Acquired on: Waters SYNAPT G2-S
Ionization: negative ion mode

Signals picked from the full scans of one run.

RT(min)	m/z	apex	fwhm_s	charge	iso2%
8.30	204.981	5.3e2	32	-	-
8.32	588.326	3.2e3	5	-	-
8.32	528.306	1.6e3	6	-	-
8.32	560.236	1.5e3	6	-	-
8.32	534.233	8.0e2	7	-	-
8.34	279.232	7.0e3	4	1	-
8.34	554.298	3.3e3	5	-	-
8.34	616.287	2.8e3	4	-	-
8.34	465.246	1.8e3	3	-	-
8.34	367.211	1.6e3	11	1	-
8.34	648.286	1.6e3	3	-	-
8.34	112.985	1.1e3	6	-	-
8.34	712.256	7.4e2	3	-	-
8.34	374.166	6.7e2	7	-	-
8.34	349.200	5.1e2	5	-	-
8.34	171.947	4.6e2	10	-	-
8.35	271.227	1.2e3	12	1	-
8.37	375.181	5.1e2	19	-	-
8.39	363.214	1.7e3	3	-	-
8.39	395.151	1.4e3	5	-	-
8.39	499.215	9.6e2	66	-	-
8.39	337.236	8.6e2	5	-	-
8.39	277.217	8.6e2	4	-	-
8.39	977.423	7.6e2	14	1	30
8.40	363.180	3.9e3	10	1	-
8.40	554.283	1.6e3	7	-	-
8.40	533.228	8.3e2	10	-	-
8.40	431.165	4.4e2	8	-	-
8.42	614.327	1.6e3	4	-	-
8.42	422.324	1.3e3	4	-	-
8.42	649.337	1.2e3	5	-	-
8.42	330.173	9.6e2	10	1	-
8.42	419.168	6.4e2	25	-	-
8.45	955.445	4.7e3	33	1	19
8.45	500.223	2.7e3	33	2	-
8.45	512.331	1.7e3	7	-	-
8.45	452.311	9.8e2	5	-	-
8.45	121.029	5.9e2	14	-	-
8.45	379.210	5.1e2	14	-	-
8.47	317.210	1.9e3	3	-	-
8.47	550.346	1.2e3	4	-	-
8.47	595.284	1.1e3	62	1	-
8.47	552.327	7.1e2	5	-	-
8.48	480.307	6.8e3	3	-	-
8.48	489.234	1.4e3	23	1	-
8.48	263.128	1.2e3	9	-	-
8.48	464.310	7.9e2	8	-	-
8.48	524.331	6.3e2	5	-	-
8.50	293.211	6.7e3	4	1	-
8.50	509.215	1.7e3	22	-	-
8.50	456.085	7.0e2	14	-	-
8.52	361.199	5.2e2	13	-	-
8.52	795.403	4.8e2	15	-	-
8.54	670.399	2.8e3	4	-	-
8.54	363.180	6.8e2	19	-	-
8.54	501.224	5.8e2	8	-	-
8.55	297.243	4.0e3	5	1	-
8.55	271.227	1.7e3	5	-	-
8.55	313.236	1.5e3	7	-	-
8.55	269.211	1.5e3	4	-	-
8.55	333.006	1.2e3	15	-	-
8.55	369.136	5.9e2	6	-	-
8.57	371.241	1.2e3	4	-	-
8.57	315.253	9.0e2	5	-	-
8.57	640.342	7.0e2	4	-	-
8.57	525.190	6.6e2	18	-	-
8.57	343.248	5.5e2	12	-	-
8.57	511.211	5.5e2	12	-	-
8.57	510.217	4.7e2	21	-	-
8.59	351.253	5.4e2	5	-	-
8.59	375.163	4.2e2	9	-	-
8.60	255.232	3.7e3	4	-	-
8.60	112.986	1.3e3	6	-	-
8.63	489.240	1.1e3	11	-	-
8.63	567.344	9.2e2	4	-	-
8.65	977.431	5.8e2	6	-	-
8.65	377.197	5.2e2	9	-	-
8.67	355.248	5.2e2	5	-	-
8.67	431.242	5.2e2	8	-	-
8.70	343.226	2.0e3	9	1	-
8.70	269.212	7.8e2	4	-	-
8.72	345.169	1.4e3	8	1	-
8.74	634.329	2.8e3	4	-	-
8.74	529.298	1.6e3	4	-	-
8.74	281.247	1.5e3	4	-	-
8.77	319.227	4.2e2	6	-	-
8.79	395.151	2.0e3	5	-	-
8.79	112.985	1.0e3	8	-	-
8.83	299.258	5.0e3	5	1	-
8.83	373.199	2.4e3	5	-	-
8.83	369.142	2.3e3	12	1	-
8.83	717.355	1.7e3	6	1	-
8.83	311.201	5.7e2	5	-	-
8.85	299.094	5.5e3	4	-	-
8.85	580.357	3.8e3	3	-	-
8.87	462.296	5.7e3	4	1	-
8.87	451.198	2.2e3	17	-	-
8.87	385.117	6.0e2	8	-	-
8.87	415.171	5.9e2	9	-	-
8.87	265.148	5.2e2	12	-	-
8.87	293.178	4.7e2	22	1	-
8.88	264.160	4.7e2	13	-	-
8.90	552.363	6.2e3	4	1	-
8.90	492.342	5.0e3	4	-	-
8.90	571.284	1.5e3	14	1	-
8.90	429.259	4.8e2	4	-	-
8.92	367.245	1.3e3	7	-	-
8.92	399.182	9.1e2	7	-	-
8.92	265.107	7.2e2	12	-	-
8.92	437.219	4.9e2	17	-	-
8.94	452.201	6.5e2	13	-	-
8.94	118.926	4.3e2	4	-	-
8.95	793.394	3.0e3	79	1	-
8.95	269.211	7.3e2	7	-	-
8.97	359.185	7.3e2	10	-	-
9.00	375.125	2.7e3	4	-	-
9.02	610.368	4.1e3	6	1	-
9.02	325.109	1.6e3	6	-	-
9.02	550.348	9.0e2	5	-	-
9.02	326.112	6.1e2	5	-	-
9.02	628.376	5.4e2	4	-	-
9.03	298.245	1.1e3	4	-	-
9.03	387.214	7.8e2	8	-	-
9.05	313.111	1.1e3	5	-	-
9.05	505.298	8.7e2	5	-	-
9.08	429.187	9.0e2	6	1	-
9.10	295.227	1.2e3	5	-	-
9.10	636.384	6.2e2	4	-	-
9.12	351.125	6.0e3	3	1	-
9.12	297.242	4.2e3	6	-	-
9.12	429.262	2.4e3	3	-	-
9.12	397.167	1.7e3	5	-	-
9.12	745.387	1.5e3	6	1	15
9.12	269.212	1.3e3	4	-	-
9.12	309.145	5.2e2	5	-	-
9.14	292.130	5.2e3	5	1	-
9.14	313.110	1.5e3	4	-	-
9.14	400.219	5.2e2	5	-	-
9.20	271.227	1.1e3	7	-	-
9.20	263.059	4.3e2	24	-	-
9.22	480.306	1.8e3	4	-	-
9.23	508.337	6.5e3	4	1	-
9.23	283.263	9.7e2	8	-	-
9.23	429.282	7.4e2	5	-	-
9.23	333.170	6.3e2	4	-	-
9.25	283.265	4.8e2	11	-	-
9.25	815.381	4.4e2	21	-	-
9.27	375.145	1.3e3	6	-	-
9.27	453.192	7.7e2	6	-	-
9.27	405.135	7.6e2	3	-	-
9.28	339.125	2.6e3	6	1	-
9.32	413.230	8.9e2	4	-	-
9.32	325.182	4.2e2	8	-	-
9.34	431.278	2.7e3	4	-	-
9.34	248.960	4.4e2	32	-	-
9.38	299.258	1.7e3	8	1	-
9.38	421.224	6.8e2	5	-	-
9.38	443.297	4.6e2	8	-	-
9.38	377.271	4.4e2	11	-	-
9.40	351.216	5.7e3	9	1	5
9.40	339.213	7.9e2	3	-	-
9.40	285.116	7.7e2	16	-	-
9.40	283.109	5.4e2	20	-	-
9.40	815.374	5.0e2	7	-	-
9.40	435.307	4.6e2	7	-	-
9.42	429.261	7.8e3	4	1	-
9.42	325.130	1.6e3	5	-	-
9.42	419.202	7.7e2	8	-	-
9.42	435.202	6.6e2	13	-	-
9.43	427.177	8.9e2	6	-	-
9.43	428.180	4.3e2	5	-	-
9.45	554.379	7.4e2	3	-	-
9.45	409.232	6.1e2	16	-	-
9.45	381.171	4.6e2	12	-	-
9.49	351.146	2.5e3	7	1	-
9.49	321.204	2.0e3	4	1	-
9.49	297.243	1.6e3	5	1	-
9.49	381.135	1.3e3	6	1	-
9.49	188.986	7.2e2	29	-	-
9.49	431.150	7.0e2	7	-	-
9.49	279.123	4.5e2	19	-	-
9.50	403.155	5.7e3	3	-	-
9.52	383.187	1.8e3	18	1	-
9.52	356.158	1.4e3	9	-	-
9.55	551.043	7.4e2	25	-	-
9.55	483.268	5.7e2	7	-	-
9.55	187.097	4.5e2	28	-	-
9.58	365.231	4.6e3	7	1	7
9.58	429.191	1.1e3	5	-	-
9.58	136.892	1.1e3	3	-	-
9.58	551.243	1.1e3	22	1	-
9.58	437.219	7.5e2	12	-	-
9.58	431.183	6.9e2	8	-	-
9.60	377.162	7.5e3	3	1	-
9.60	407.151	4.0e3	3	-	-
9.60	134.895	3.9e3	3	-	-
9.60	309.100	9.1e2	32	1	-
9.60	251.129	8.1e2	15	-	-
9.60	433.221	4.9e2	5	-	-
9.62	367.263	1.4e3	3	-	-
